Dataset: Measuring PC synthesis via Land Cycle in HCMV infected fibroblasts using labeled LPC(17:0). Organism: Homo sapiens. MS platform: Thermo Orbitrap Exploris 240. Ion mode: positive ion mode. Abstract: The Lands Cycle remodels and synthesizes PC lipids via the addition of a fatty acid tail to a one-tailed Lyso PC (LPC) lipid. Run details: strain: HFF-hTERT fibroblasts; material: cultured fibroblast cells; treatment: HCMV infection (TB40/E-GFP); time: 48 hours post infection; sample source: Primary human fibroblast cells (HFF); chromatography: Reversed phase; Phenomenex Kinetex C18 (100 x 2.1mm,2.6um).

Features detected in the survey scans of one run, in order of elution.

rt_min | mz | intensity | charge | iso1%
5.55 | 428.373 | 9.1e4 | - | -
5.55 | 715.527 | 6.0e4 | 1 | 52
5.57 | 306.277 | 5.9e5 | 1 | 21
5.57 | 341.269 | 2.2e5 | 1 | 25
5.57 | 567.582 | 1.7e5 | 1 | 41
5.57 | 400.342 | 1.6e5 | - | -
5.57 | 662.500 | 1.1e5 | 1 | 35
5.57 | 301.211 | 6.8e4 | - | -
5.57 | 422.324 | 6.3e4 | - | -
5.57 | 709.593 | 5.2e4 | - | -
5.58 | 355.252 | 2.0e5 | - | -
5.58 | 363.182 | 1.2e5 | - | -
5.58 | 641.403 | 1.0e5 | - | -
5.58 | 499.156 | 7.5e4 | - | -
5.58 | 311.179 | 6.1e4 | - | -
5.58 | 484.350 | 5.2e4 | - | -
5.59 | 295.194 | 1.2e5 | - | -
5.59 | 431.169 | 1.1e5 | - | -
5.59 | 386.344 | 9.0e4 | - | -
5.59 | 551.434 | 8.1e4 | - | -
5.59 | 692.485 | 7.1e4 | - | -
5.59 | 313.205 | 6.4e4 | - | -
5.59 | 674.483 | 5.9e4 | - | -
5.61 | 343.321 | 4.1e5 | 1 | 19
5.61 | 653.502 | 1.1e5 | - | -
5.61 | 213.185 | 9.2e4 | - | -
5.61 | 384.328 | 8.7e4 | - | -
5.61 | 428.322 | 8.4e4 | - | -
5.61 | 517.289 | 8.2e4 | - | -
5.61 | 595.504 | 7.6e4 | - | -
5.61 | 311.294 | 7.5e4 | - | -
5.61 | 502.446 | 6.5e4 | - | -
5.61 | 693.613 | 6.4e4 | - | -
5.61 | 904.691 | 6.2e4 | 1 | 70
5.62 | 401.342 | 6.9e5 | - | -
5.62 | 385.312 | 6.6e5 | 1 | 26
5.62 | 747.590 | 6.4e5 | 1 | 47
5.62 | 460.436 | 6.0e5 | 1 | 33
5.62 | 765.601 | 6.0e5 | 1 | 36
5.62 | 486.432 | 5.5e5 | 1 | 25
5.62 | 741.639 | 4.7e5 | - | -
5.62 | 406.297 | 4.6e5 | 1 | 18
5.62 | 825.733 | 3.6e5 | - | -
5.62 | 714.622 | 2.6e5 | 1 | 62
5.62 | 421.310 | 2.6e5 | 1 | 20
5.62 | 446.345 | 2.4e5 | 1 | 34
5.62 | 423.268 | 2.0e5 | - | -
5.62 | 798.716 | 1.9e5 | - | -
5.62 | 767.634 | 1.8e5 | - | -
5.62 | 768.634 | 1.7e5 | - | -
5.62 | 249.258 | 1.6e5 | - | -
5.62 | 500.448 | 1.5e5 | - | -
5.62 | 472.286 | 1.4e5 | - | -
5.62 | 468.315 | 1.3e5 | - | -
5.62 | 710.496 | 1.3e5 | 1 | 58
5.62 | 327.326 | 1.2e5 | - | -
5.62 | 471.214 | 1.2e5 | - | -
5.62 | 473.282 | 1.2e5 | - | -
5.62 | 399.327 | 1.1e5 | - | -
5.62 | 746.594 | 1.1e5 | - | -
5.62 | 810.734 | 1.1e5 | - | -
5.62 | 723.610 | 1.1e5 | - | -
5.62 | 860.666 | 9.7e4 | - | -
5.62 | 445.349 | 9.3e4 | - | -
5.62 | 465.316 | 8.8e4 | - | -
5.62 | 708.480 | 8.6e4 | - | -
5.62 | 415.358 | 8.6e4 | - | -
5.62 | 528.479 | 8.3e4 | - | -
5.62 | 797.720 | 7.3e4 | - | -
5.62 | 420.313 | 7.1e4 | - | -
5.62 | 418.353 | 7.0e4 | - | -
5.62 | 812.587 | 6.9e4 | - | -
5.62 | 722.551 | 6.9e4 | - | -
5.62 | 494.311 | 6.4e4 | - | -
5.62 | 718.501 | 6.4e4 | - | -
5.62 | 704.515 | 5.7e4 | - | -
5.62 | 243.195 | 5.4e4 | - | -
5.63 | 425.304 | 6.9e5 | 1 | 27
5.63 | 771.573 | 5.6e5 | 1 | 43
5.63 | 397.271 | 5.2e5 | 1 | 26
5.63 | 450.304 | 4.1e5 | 1 | 19
5.63 | 444.385 | 3.7e5 | 1 | 26
5.63 | 416.354 | 3.0e5 | - | -
5.63 | 443.268 | 3.0e5 | - | -
5.63 | 769.572 | 2.7e5 | - | -
5.63 | 449.285 | 2.7e5 | - | -
5.63 | 449.341 | 2.4e5 | 1 | 35
5.63 | 469.311 | 2.3e5 | - | -
5.63 | 384.316 | 1.9e5 | - | -
5.63 | 424.308 | 1.5e5 | - | -
5.63 | 764.605 | 1.5e5 | - | -
5.63 | 495.308 | 1.4e5 | - | -
5.63 | 485.436 | 1.4e5 | - | -
5.63 | 299.294 | 1.3e5 | - | -
5.63 | 784.682 | 1.2e5 | - | -
5.63 | 439.256 | 1.2e5 | - | -
5.63 | 511.255 | 1.2e5 | - | -
5.63 | 791.598 | 1.2e5 | - | -
5.63 | 367.336 | 1.2e5 | - | -
5.63 | 664.584 | 1.1e5 | - | -
5.63 | 809.608 | 1.1e5 | - | -
5.63 | 429.319 | 1.1e5 | - | -
5.63 | 721.489 | 8.5e4 | - | -
5.63 | 665.588 | 8.5e4 | - | -
5.63 | 538.195 | 8.0e4 | - | -
5.63 | 504.443 | 7.3e4 | - | -
5.63 | 516.293 | 6.8e4 | - | -
5.63 | 449.308 | 6.1e4 | - | -
5.63 | 431.242 | 5.4e4 | - | -
5.63 | 427.284 | 5.4e4 | - | -
5.65 | 310.310 | 5.1e5 | 1 | 29
5.65 | 423.214 | 2.8e5 | - | -
5.65 | 428.279 | 2.7e5 | - | -
5.65 | 465.250 | 1.2e5 | - | -
5.65 | 537.191 | 1.2e5 | - | -
5.65 | 539.478 | 1.2e5 | - | -
5.65 | 419.352 | 9.2e4 | - | -
5.65 | 552.402 | 8.1e4 | - | -
5.65 | 834.237 | 7.3e4 | - | -
5.65 | 455.315 | 7.0e4 | - | -
5.65 | 816.639 | 6.6e4 | - | -
5.65 | 472.416 | 6.3e4 | - | -
5.65 | 382.171 | 5.2e4 | - | -
5.66 | 750.527 | 1.3e5 | 1 | 54
5.66 | 402.208 | 8.2e4 | - | -
5.66 | 371.101 | 7.2e4 | - | -
5.66 | 437.324 | 6.7e4 | - | -
5.66 | 458.420 | 6.3e4 | - | -
5.69 | 702.213 | 1.2e5 | 1 | 57
5.69 | 677.582 | 1.1e5 | 1 | 49
5.69 | 688.499 | 8.9e4 | - | -
5.69 | 368.425 | 7.2e4 | - | -
5.70 | 286.301 | 2.0e5 | - | -
5.70 | 825.676 | 1.6e5 | 1 | 46
5.70 | 314.342 | 1.1e5 | - | -
5.70 | 364.319 | 7.0e4 | - | -
5.70 | 772.613 | 7.0e4 | - | -
5.70 | 578.418 | 5.8e4 | - | -
5.72 | 342.337 | 5.4e5 | 1 | 24
5.72 | 402.321 | 1.3e5 | - | -
5.73 | 331.321 | 6.6e5 | 1 | 18
5.73 | 724.512 | 1.3e5 | 1 | 34
5.73 | 411.308 | 1.2e5 | - | -
5.73 | 743.579 | 1.2e5 | 1 | 58
5.73 | 379.299 | 9.1e4 | - | -
5.73 | 728.587 | 8.6e4 | - | -
5.73 | 490.446 | 8.3e4 | - | -
5.73 | 397.310 | 5.7e4 | - | -
5.73 | 406.353 | 5.3e4 | - | -
5.74 | 441.355 | 2.2e5 | - | -
5.74 | 394.347 | 1.8e5 | 1 | 33
5.74 | 374.343 | 7.3e4 | - | -
5.74 | 813.599 | 7.2e4 | - | -
5.74 | 419.373 | 6.7e4 | - | -
5.76 | 423.323 | 5.2e5 | 1 | 30
5.76 | 883.718 | 1.4e5 | 1 | 52
5.76 | 502.462 | 9.9e4 | - | -
5.76 | 440.302 | 6.6e4 | - | -
5.76 | 436.343 | 5.7e4 | - | -
5.77 | 240.269 | 2.5e5 | 1 | 23
5.77 | 684.561 | 8.0e4 | - | -
5.79 | 336.326 | 1.4e5 | - | -
5.79 | 494.360 | 9.5e4 | - | -
5.80 | 625.515 | 8.6e4 | - | -
5.80 | 474.379 | 8.1e4 | - | -
5.81 | 325.310 | 1.2e5 | - | -
5.81 | 719.629 | 6.8e4 | 1 | 48
5.81 | 640.536 | 6.4e4 | - | -
5.81 | 941.760 | 6.3e4 | 1 | 58
5.83 | 748.548 | 1.5e5 | 1 | 43
5.83 | 674.504 | 7.2e4 | 1 | 50
5.85 | 441.334 | 6.8e4 | - | -
5.87 | 596.509 | 5.9e4 | - | -
5.88 | 298.310 | 3.0e5 | 1 | 19
5.88 | 509.504 | 6.1e4 | - | -
5.89 | 798.587 | 5.4e5 | 1 | 42
5.89 | 464.373 | 4.5e5 | 1 | 37
5.89 | 435.322 | 3.9e5 | 1 | 31
5.89 | 490.389 | 3.8e5 | 1 | 40
5.89 | 429.240 | 3.7e5 | 1 | 29
5.89 | 1169.714 | 2.9e5 | 1 | 52
5.89 | 261.148 | 1.5e5 | - | -
5.89 | 1191.696 | 1.1e5 | 1 | 51
5.89 | 537.191 | 8.5e4 | - | -
5.89 | 422.326 | 6.1e4 | - | -
5.91 | 393.297 | 1.6e5 | - | -
5.91 | 562.483 | 5.9e4 | - | -
5.91 | 405.210 | 5.2e4 | - | -
5.92 | 371.315 | 7.3e5 | 1 | 23
5.92 | 401.341 | 3.2e5 | 1 | 32
5.92 | 1356.800 | 2.3e5 | 1 | 87
5.92 | 472.436 | 2.1e5 | 1 | 29
5.92 | 1378.782 | 1.9e5 | - | -
5.92 | 476.394 | 1.4e5 | 1 | 23
5.92 | 701.387 | 1.3e5 | - | -
5.92 | 383.331 | 1.3e5 | - | -
5.92 | 425.324 | 1.1e5 | - | -
5.92 | 423.323 | 9.5e4 | - | -
5.92 | 1374.830 | 9.3e4 | - | -
5.92 | 814.603 | 8.9e4 | 1 | 51
5.92 | 259.190 | 7.1e4 | - | -
5.92 | 504.462 | 5.9e4 | - | -
5.92 | 819.558 | 5.2e4 | - | -
5.94 | 345.336 | 5.0e5 | 1 | 20
5.94 | 266.284 | 1.9e5 | 1 | 22
5.94 | 757.594 | 1.3e5 | - | -
5.95 | 571.397 | 3.5e5 | 1 | 43
5.95 | 776.231 | 2.0e5 | 1 | 64
5.95 | 369.352 | 1.3e5 | - | -
5.95 | 566.441 | 1.2e5 | - | -
5.95 | 650.535 | 5.7e4 | - | -
5.96 | 762.564 | 4.4e5 | 1 | 40
5.96 | 1197.684 | 2.7e5 | 1 | 69
5.96 | 795.666 | 8.4e4 | - | -
5.96 | 1170.746 | 5.5e4 | - | -
5.98 | 567.509 | 1.6e5 | 1 | 42
5.98 | 599.346 | 1.2e5 | 2 | 102
5.98 | 760.607 | 7.7e4 | - | -
5.98 | 1179.717 | 7.5e4 | - | -
5.98 | 1219.709 | 7.0e4 | - | -
5.99 | 489.313 | 3.2e5 | - | -
6.00 | 884.542 | 2.4e5 | 1 | 64
6.00 | 254.284 | 1.7e5 | - | -
6.00 | 647.512 | 6.2e4 | - | -
6.00 | 750.564 | 5.3e4 | - | -
6.02 | 967.631 | 1.6e5 | 1 | 59
6.02 | 889.498 | 1.5e5 | 1 | 62
6.02 | 962.676 | 1.4e5 | 1 | 69
6.02 | 405.300 | 1.3e5 | 1 | 36
6.02 | 853.707 | 9.6e4 | 1 | 50
6.02 | 996.645 | 8.3e4 | - | -
6.02 | 465.355 | 6.6e4 | - | -
6.02 | 911.479 | 5.6e4 | - | -
6.03 | 409.329 | 2.6e5 | - | -
6.03 | 387.347 | 1.4e5 | - | -
6.03 | 459.200 | 1.3e5 | - | -
6.03 | 329.243 | 1.1e5 | - | -
6.03 | 750.600 | 7.9e4 | 1 | 76
6.03 | 814.558 | 5.6e4 | - | -
6.05 | 675.675 | 7.3e5 | 1 | 47
6.05 | 321.315 | 7.0e5 | 1 | 18
6.05 | 383.283 | 1.4e5 | - | -
6.05 | 391.213 | 1.3e5 | - | -
6.05 | 593.598 | 1.3e5 | - | -
6.05 | 878.779 | 1.2e5 | 1 | 59
6.05 | 323.225 | 1.1e5 | - | -
6.05 | 527.188 | 9.9e4 | - | -
6.05 | 621.629 | 8.7e4 | - | -
6.05 | 372.347 | 8.6e4 | - | -
6.05 | 425.446 | 8.4e4 | - | -
6.05 | 376.298 | 8.0e4 | - | -
6.05 | 489.415 | 7.4e4 | - | -
6.05 | 254.248 | 5.6e4 | - | -
6.06 | 303.305 | 1.8e5 | 1 | 28
6.06 | 1156.737 | 1.5e5 | - | -
6.06 | 829.498 | 1.4e5 | 1 | 50
6.06 | 1370.815 | 1.0e5 | - | -
6.06 | 1392.797 | 1.0e5 | - | -
6.06 | 1178.716 | 1.0e5 | - | -
6.06 | 523.299 | 9.3e4 | - | -
6.06 | 355.070 | 9.0e4 | - | -
6.06 | 397.415 | 6.7e4 | - | -
6.06 | 268.263 | 5.2e4 | - | -
6.07 | 824.542 | 1.4e5 | 1 | 45
6.07 | 606.449 | 1.3e5 | - | -
6.07 | 422.217 | 1.2e5 | - | -
6.07 | 911.749 | 6.9e4 | - | -
6.07 | 851.479 | 6.5e4 | - | -
6.07 | 708.394 | 6.2e4 | - | -
6.07 | 906.257 | 6.0e4 | - | -
6.07 | 807.515 | 5.9e4 | - | -
6.09 | 600.519 | 6.9e5 | 1 | 43
6.09 | 541.446 | 2.1e5 | 1 | 34
6.09 | 640.551 | 2.1e5 | 1 | 42
6.09 | 585.483 | 1.7e5 | 1 | 51
6.09 | 385.346 | 1.4e5 | 1 | 40
6.09 | 425.339 | 1.4e5 | - | -
6.09 | 792.574 | 9.0e4 | - | -
6.09 | 749.551 | 7.4e4 | - | -
6.09 | 453.225 | 7.0e4 | - | -
6.09 | 424.217 | 6.7e4 | - | -
6.09 | 367.336 | 6.4e4 | - | -
6.09 | 469.220 | 6.1e4 | - | -
6.09 | 621.386 | 5.6e4 | - | -
6.10 | 579.402 | 5.2e5 | 1 | 40
6.10 | 425.362 | 4.6e5 | 1 | 29
6.10 | 1211.699 | 1.9e5 | 1 | 67
6.10 | 953.704 | 1.3e5 | 1 | 52
6.10 | 631.415 | 1.2e5 | 1 | 41
6.10 | 722.533 | 9.5e4 | - | -
6.10 | 760.548 | 9.5e4 | 1 | 52
6.10 | 1022.661 | 8.5e4 | 1 | 68
6.10 | 772.548 | 8.3e4 | 1 | 72
6.10 | 1103.866 | 8.0e4 | 1 | 58
6.10 | 426.342 | 8.0e4 | - | -
6.10 | 648.405 | 7.5e4 | - | -
6.10 | 210.121 | 7.1e4 | - | -
6.10 | 1044.643 | 6.5e4 | - | -
6.10 | 804.574 | 5.3e4 | - | -
6.11 | 1189.717 | 6.7e5 | 1 | 66
6.11 | 776.579 | 5.4e5 | 1 | 46
6.11 | 606.353 | 1.2e5 | - | -
6.11 | 490.410 | 9.5e4 | - | -
6.11 | 660.489 | 9.5e4 | - | -
6.11 | 673.527 | 8.8e4 | 1 | 50
6.11 | 650.475 | 8.6e4 | 1 | 54
6.11 | 338.284 | 8.2e4 | - | -
6.11 | 546.488 | 8.2e4 | 1 | 56
6.11 | 492.389 | 7.0e4 | - | -
6.11 | 818.590 | 6.0e4 | - | -
6.11 | 1243.753 | 5.4e4 | - | -
6.11 | 433.250 | 5.3e4 | - | -
6.11 | 720.517 | 5.2e4 | - | -
6.13 | 812.542 | 1.6e5 | 1 | 48
6.13 | 490.316 | 1.3e5 | - | -
6.13 | 590.433 | 8.7e4 | - | -
6.13 | 531.272 | 6.5e4 | - | -
6.13 | 798.563 | 5.7e4 | 1 | 56
6.14 | 719.569 | 1.9e5 | 1 | 48
6.14 | 769.498 | 1.2e5 | 1 | 69
6.14 | 817.498 | 1.1e5 | 1 | 48
6.14 | 764.543 | 1.0e5 | - | -
6.14 | 791.480 | 7.6e4 | - | -
6.14 | 288.922 | 6.8e4 | - | -
6.14 | 747.516 | 5.6e4 | - | -
6.15 | 371.101 | 1.3e5 | - | -
6.15 | 381.334 | 7.6e4 | - | -
6.15 | 385.331 | 5.5e4 | - | -
6.17 | 934.639 | 1.9e5 | 1 | 56
6.17 | 478.368 | 6.2e4 | - | -
6.18 | 562.567 | 2.6e5 | 1 | 35
6.18 | 886.555 | 5.3e4 | - | -
6.20 | 1227.757 | 7.0e5 | 1 | 70
6.20 | 1249.739 | 6.2e5 | 1 | 72
6.20 | 1169.751 | 4.3e5 | 1 | 65
6.20 | 1191.733 | 2.6e5 | 1 | 81
6.20 | 1244.784 | 1.9e5 | 1 | 53
6.20 | 326.342 | 7.3e4 | - | -
6.20 | 1213.716 | 7.3e4 | - | -
6.20 | 661.528 | 6.5e4 | - | -
6.20 | 752.543 | 5.8e4 | - | -
6.21 | 506.420 | 1.6e5 | - | -
6.21 | 757.498 | 9.3e4 | 1 | 43
6.21 | 775.567 | 8.4e4 | - | -
6.21 | 1186.778 | 6.8e4 | - | -
6.22 | 843.513 | 7.1e5 | 1 | 57
6.22 | 441.298 | 6.0e5 | 1 | 26
6.22 | 865.495 | 2.9e5 | 1 | 50
6.22 | 821.532 | 2.7e5 | 1 | 45
6.22 | 850.250 | 2.0e5 | 1 | 65
6.22 | 385.274 | 1.5e5 | 1 | 25
6.22 | 679.598 | 1.0e5 | 1 | 56
6.22 | 497.382 | 8.8e4 | - | -
6.22 | 478.410 | 7.7e4 | - | -
6.22 | 933.482 | 7.6e4 | - | -
6.22 | 806.590 | 5.9e4 | 1 | 59
6.24 | 431.179 | 1.5e5 | - | -
6.24 | 268.300 | 1.1e5 | - | -
6.24 | 226.253 | 9.7e4 | - | -
6.24 | 549.488 | 5.6e4 | 1 | 48
6.24 | 711.570 | 5.5e4 | - | -
6.25 | 1040.672 | 2.9e5 | 1 | 43
6.25 | 341.269 | 2.7e5 | - | -
6.25 | 795.514 | 1.3e5 | 1 | 46
6.25 | 773.532 | 5.7e4 | - | -
6.26 | 1181.751 | 3.6e5 | 1 | 69
6.26 | 1203.733 | 2.0e5 | 1 | 65
6.26 | 1062.654 | 1.3e5 | 1 | 66
6.26 | 544.457 | 1.0e5 | - | -
6.26 | 803.521 | 9.0e4 | 1 | 57
6.28 | 676.491 | 1.7e5 | 1 | 35
6.28 | 790.559 | 1.7e5 | 1 | 50
6.28 | 576.582 | 1.2e5 | 1 | 42
6.28 | 717.554 | 1.2e5 | 1 | 50
6.28 | 736.548 | 1.1e5 | 1 | 42
6.28 | 325.274 | 1.1e5 | 1 | 36
6.28 | 814.559 | 9.3e4 | 1 | 50
6.28 | 790.595 | 8.4e4 | 1 | 67
6.28 | 721.585 | 7.6e4 | - | -
6.28 | 507.424 | 6.7e4 | - | -
6.29 | 783.514 | 3.8e5 | 1 | 44
6.29 | 826.558 | 3.2e5 | 1 | 60
6.29 | 778.559 | 2.5e5 | 1 | 54
6.29 | 774.564 | 1.6e5 | - | -
6.29 | 761.532 | 1.6e5 | 1 | 43
6.29 | 805.496 | 1.6e5 | 1 | 53
6.29 | 575.503 | 1.5e5 | 1 | 45
6.29 | 853.495 | 1.1e5 | 1 | 43
6.29 | 809.531 | 9.8e4 | 1 | 55
6.29 | 819.514 | 7.2e4 | - | -
6.29 | 722.533 | 7.0e4 | - | -
6.29 | 746.532 | 6.7e4 | - | -
6.29 | 566.418 | 5.5e4 | - | -
6.31 | 831.514 | 2.7e5 | 1 | 47
6.31 | 664.491 | 2.6e5 | 1 | 42
6.31 | 857.514 | 1.7e5 | 1 | 45
6.31 | 888.558 | 1.6e5 | 1 | 48
6.31 | 852.558 | 1.6e5 | 1 | 59
6.31 | 900.558 | 8.8e4 | 1 | 61
6.31 | 879.496 | 7.1e4 | 1 | 41
